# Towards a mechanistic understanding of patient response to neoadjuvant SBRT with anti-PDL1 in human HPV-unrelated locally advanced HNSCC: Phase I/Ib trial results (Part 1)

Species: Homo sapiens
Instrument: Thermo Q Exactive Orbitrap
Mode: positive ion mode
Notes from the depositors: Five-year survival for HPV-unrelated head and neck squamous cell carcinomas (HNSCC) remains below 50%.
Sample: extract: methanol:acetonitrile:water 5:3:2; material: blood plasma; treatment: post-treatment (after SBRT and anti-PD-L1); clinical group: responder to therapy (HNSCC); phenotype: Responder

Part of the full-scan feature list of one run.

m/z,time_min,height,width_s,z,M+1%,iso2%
160.133,0.65,1.2e7,1,1,9,-
169.035,0.65,7.9e6,1,1,6,-
150.058,0.65,7.9e6,1,1,7,-
265.203,0.65,7.0e6,2,2,40,-
130.086,0.65,5.7e6,1,1,5,-
165.055,0.65,5.6e6,1,1,8,-
291.069,0.65,5.0e6,1,-,-,-
136.076,0.65,4.4e6,2,1,9,-
102.128,0.65,3.9e6,1,-,-,-
181.009,0.65,3.3e6,2,-,-,-
229.154,0.65,3.1e6,1,1,12,-
133.032,0.65,2.7e6,1,-,-,-
144.102,0.65,2.7e6,2,1,10,-
212.999,0.65,2.7e6,1,-,-,-
270.958,0.65,2.5e6,1,-,-,-
150.104,0.65,2.4e6,1,-,-,-
226.045,0.65,2.2e6,1,-,-,-
529.399,0.65,2.1e6,1,1,33,-
192.159,0.65,1.7e6,1,-,-,-
295.066,0.65,1.6e6,1,-,-,-
123.044,0.65,1.5e6,1,-,-,-
158.117,0.65,1.5e6,1,-,-,-
119.016,0.65,1.3e6,2,-,-,-
121.040,0.65,1.2e6,1,-,-,-
175.002,0.65,1.2e6,1,-,-,-
269.088,0.65,1.2e6,1,-,-,-
102.067,0.65,1.2e6,3,-,-,-
148.097,0.65,1.2e6,1,-,-,-
248.976,0.65,1.1e6,1,-,-,-
187.057,0.65,1.1e6,1,-,-,-
87.094,0.65,1.1e6,1,-,-,-
207.162,0.65,1.0e6,1,-,-,-
186.112,0.65,9.9e5,1,-,-,-
339.091,0.65,9.9e5,1,-,-,-
267.058,0.65,9.3e5,1,-,-,-
272.955,0.65,7.2e5,1,-,-,-
152.101,0.65,7.0e5,1,-,-,-
119.049,0.65,6.9e5,1,-,-,-
247.042,0.65,6.5e5,1,-,-,-
172.133,0.65,6.4e5,1,-,-,-
